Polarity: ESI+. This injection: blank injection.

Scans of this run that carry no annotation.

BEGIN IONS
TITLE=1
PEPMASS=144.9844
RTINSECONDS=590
103.9562 24
115.9605 27
117.9862 27
121.9390 20
121.9656 999
123.9660 40
126.0284 33
131.9608 601
132.9620 40
144.9818 526
END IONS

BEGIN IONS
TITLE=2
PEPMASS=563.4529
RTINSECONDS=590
121.0275 246
173.0886 240
209.1182 305
233.9787 279
237.1157 324
281.2891 460
282.2796 999
507.4043 337
561.4056 383
561.5247 272
END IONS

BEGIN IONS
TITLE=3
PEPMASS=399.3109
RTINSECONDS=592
117.9646 125
158.9548 64
159.9709 72
167.9414 86
327.0008 64
367.9987 209
377.0125 68
377.9984 96
397.2973 80
399.3102 999
END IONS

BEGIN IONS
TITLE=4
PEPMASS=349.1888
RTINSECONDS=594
75.0476 54
151.0981 42
194.0626 48
217.1011 39
269.1364 41
291.1552 50
347.1173 46
347.1927 66
347.3455 46
349.1845 999
END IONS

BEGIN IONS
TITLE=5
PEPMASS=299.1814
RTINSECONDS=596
109.0977 59
168.8953 52
177.1167 75
209.0844 56
239.1499 54
253.1726 52
279.1952 49
283.1743 63
297.1619 99
299.1851 999
END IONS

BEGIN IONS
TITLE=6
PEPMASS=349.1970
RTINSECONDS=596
87.9812 562
261.1847 999
264.1270 718
296.2265 593
309.1749 624
347.0295 500
END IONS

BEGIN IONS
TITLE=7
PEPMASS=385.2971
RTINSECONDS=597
150.0656 64
158.9642 73
165.0433 73
179.0713 61
196.0820 98
216.9912 73
231.0604 98
284.1870 75
383.2729 151
385.2926 999
END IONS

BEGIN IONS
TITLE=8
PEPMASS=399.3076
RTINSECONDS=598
115.9643 58
116.9707 89
131.9717 118
133.9723 68
146.9654 66
203.0557 53
331.9514 58
367.9981 94
377.9977 96
399.3082 999
END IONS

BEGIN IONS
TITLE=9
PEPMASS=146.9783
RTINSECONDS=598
119.9759 43
121.9649 45
123.9642 999
132.9513 55
133.9596 542
146.9789 376
END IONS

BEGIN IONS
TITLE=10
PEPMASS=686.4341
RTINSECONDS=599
309.1189 234
337.1058 225
353.1584 252
357.8244 234
379.0964 243
474.9929 216
623.4211 243
629.1505 225
634.6367 243
686.4413 999
END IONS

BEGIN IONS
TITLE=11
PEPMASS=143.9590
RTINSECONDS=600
116.9740 47
118.0637 43
121.9664 999
131.9623 404
END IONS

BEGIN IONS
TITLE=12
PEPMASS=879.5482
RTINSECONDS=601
124.9307 61
213.9718 63
217.1059 999
218.1063 59
273.1648 63
279.0675 67
815.6865 76
856.6163 74
877.6229 181
877.6891 67
END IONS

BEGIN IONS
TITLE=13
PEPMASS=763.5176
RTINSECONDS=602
101.0707 999
175.1370 64
322.7235 106
330.1634 64
338.1975 69
342.9446 62
401.2331 64
509.9154 66
760.4047 64
763.5095 91
END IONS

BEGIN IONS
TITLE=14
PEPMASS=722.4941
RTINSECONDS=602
439.2068 77
440.1984 49
495.2676 146
551.3267 117
608.4022 74
663.4429 123
663.5066 62
664.4602 57
685.4341 999
686.4373 242
END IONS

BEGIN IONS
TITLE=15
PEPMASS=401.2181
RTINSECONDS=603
115.9642 187
147.1168 140
271.1064 82
272.1259 102
275.1260 85
352.6777 686
353.6823 222
354.1836 148
375.2114 104
399.3114 999
END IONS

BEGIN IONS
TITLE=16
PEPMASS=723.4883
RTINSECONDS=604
327.0726 30
439.2043 60
495.2679 96
551.3286 62
607.3928 60
663.4557 144
664.4583 42
685.4363 999
686.4387 357
687.4376 41
END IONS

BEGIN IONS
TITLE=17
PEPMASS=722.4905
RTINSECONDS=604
439.2097 57
495.2663 105
551.3312 72
607.3874 89
608.3925 39
663.4560 212
664.4542 81
665.4619 37
685.4349 999
686.4371 209
END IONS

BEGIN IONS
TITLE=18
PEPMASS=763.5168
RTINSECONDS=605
98.0715 144
101.0690 999
102.0747 128
102.1192 80
415.9333 117
493.4461 85
554.3441 85
758.0677 82
760.2630 90
761.5441 88
END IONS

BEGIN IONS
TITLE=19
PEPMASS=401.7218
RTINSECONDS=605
149.1134 76
161.9658 97
212.0434 60
235.8987 63
307.9794 63
342.3072 76
352.6774 290
353.1812 109
399.2664 188
399.3108 999
END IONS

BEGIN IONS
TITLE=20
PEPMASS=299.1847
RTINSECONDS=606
111.0803 67
141.0018 73
171.1419 53
175.0408 64
180.1266 81
237.1061 56
253.1773 92
256.2590 62
282.2884 70
299.1832 999
END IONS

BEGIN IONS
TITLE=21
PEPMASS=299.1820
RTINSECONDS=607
89.0623 64
90.9756 79
129.0644 108
177.1113 79
208.0962 64
253.1734 91
284.1809 58
297.1597 91
297.2238 108
299.1812 999
END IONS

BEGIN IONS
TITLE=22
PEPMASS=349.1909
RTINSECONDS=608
80.9456 458
184.9431 360
195.1010 999
207.1725 344
254.0489 344
279.1220 458
280.8177 458
333.2088 524
344.9764 360
347.1655 737
END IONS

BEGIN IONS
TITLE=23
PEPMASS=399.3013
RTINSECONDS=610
115.9632 127
117.9574 71
131.9734 67
208.9134 65
230.0985 69
329.9550 85
353.6750 81
378.0011 479
397.1847 125
399.3070 999
END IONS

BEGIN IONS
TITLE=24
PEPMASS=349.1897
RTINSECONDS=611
198.9544 69
216.1098 63
232.0889 66
246.8852 55
262.9437 87
305.0250 66
313.9950 58
347.1754 130
347.2485 77
349.1850 999
END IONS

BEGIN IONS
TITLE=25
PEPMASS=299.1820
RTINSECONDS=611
81.0632 42
85.9941 41
180.0591 60
198.9990 46
230.0363 41
240.1307 41
241.1349 44
253.1880 67
283.1734 167
299.1855 999
END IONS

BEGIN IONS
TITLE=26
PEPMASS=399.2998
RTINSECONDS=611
117.9590 999
119.9573 375
265.1473 297
269.1303 250
352.7069 390
359.2191 265
367.9989 453
378.0025 343
379.0019 570
397.2930 632
END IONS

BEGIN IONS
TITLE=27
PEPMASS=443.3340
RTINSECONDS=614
121.0616 81
123.0445 122
229.0099 51
238.1113 61
265.1047 51
288.1251 81
316.9925 66
439.0276 64
441.3019 100
443.3353 999
END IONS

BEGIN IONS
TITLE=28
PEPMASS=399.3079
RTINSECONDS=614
115.9630 202
117.9597 111
247.9362 90
357.9916 68
358.9910 57
368.0006 173
378.0016 284
378.9955 65
387.0084 123
399.3088 999
END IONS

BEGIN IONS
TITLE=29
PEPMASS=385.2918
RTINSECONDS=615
123.0420 107
124.0479 101
137.0564 112
183.0676 73
210.9224 84
249.1061 84
319.9845 76
383.2776 258
383.3144 149
385.2927 999
END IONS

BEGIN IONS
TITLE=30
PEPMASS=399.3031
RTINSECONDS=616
123.0458 43
133.9710 57
255.1202 36
270.9657 40
297.9846 33
313.2590 48
381.3178 38
397.2889 70
397.3325 52
399.3056 999
END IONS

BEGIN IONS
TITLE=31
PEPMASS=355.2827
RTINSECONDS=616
83.0496 56
150.9769 96
195.0541 56
198.0831 72
205.0550 53
223.0959 61
252.9959 93
293.1812 102
353.1263 56
355.2801 999
END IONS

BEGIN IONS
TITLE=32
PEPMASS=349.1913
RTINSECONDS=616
85.1027 682
162.0724 926
199.1098 512
201.0602 999
249.1191 560
289.0769 634
291.1833 658
304.2859 853
347.1538 780
347.2118 536
END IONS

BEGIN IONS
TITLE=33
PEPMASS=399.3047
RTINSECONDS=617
116.9739 45
117.9597 45
203.1811 40
352.6783 45
368.0020 38
378.0008 58
397.1840 58
397.2883 106
397.3199 99
399.3082 999
END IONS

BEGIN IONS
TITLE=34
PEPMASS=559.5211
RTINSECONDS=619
101.0712 65
217.0997 50
223.0954 45
249.1106 50
281.3000 84
282.2696 68
282.2966 54
323.1487 59
557.0154 44
559.5159 999
END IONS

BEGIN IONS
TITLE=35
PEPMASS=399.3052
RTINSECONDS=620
115.9582 40
117.9597 83
119.9565 27
124.0586 33
158.9617 30
368.0095 40
368.9955 57
378.0131 104
397.3242 55
399.3087 999
END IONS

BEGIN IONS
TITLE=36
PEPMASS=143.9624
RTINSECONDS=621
92.9427 37
114.9528 122
115.9621 29
116.9871 35
121.9660 999
131.9623 493
132.9632 34
END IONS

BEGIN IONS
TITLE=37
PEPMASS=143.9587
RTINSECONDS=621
90.9357 42
92.9469 64
103.9553 47
114.9557 57
116.9750 49
121.9661 999
126.9696 53
131.9636 738
132.9592 51
133.9764 45
END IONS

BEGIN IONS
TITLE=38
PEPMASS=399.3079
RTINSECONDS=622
101.0699 60
113.0699 102
117.9601 82
131.9790 62
326.9874 62
348.0003 66
357.9733 134
369.0038 86
397.3034 96
399.3094 999
END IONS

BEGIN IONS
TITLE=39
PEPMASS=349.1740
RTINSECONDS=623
90.9743 606
153.0547 878
163.0022 909
211.0856 727
263.1329 999
285.0380 666
289.1429 696
293.1344 757
294.1444 787
347.1878 969
END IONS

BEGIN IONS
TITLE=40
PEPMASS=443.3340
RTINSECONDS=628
123.0401 62
132.9764 60
259.1322 56
295.1513 56
301.1175 107
346.1646 87
374.2053 56
405.0070 56
441.1758 69
443.3304 999
END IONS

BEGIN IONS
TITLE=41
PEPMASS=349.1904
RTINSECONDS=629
120.9870 999
211.1382 916
251.1321 638
279.1179 694
302.1613 583
333.1883 583
347.1843 666
347.2125 749
END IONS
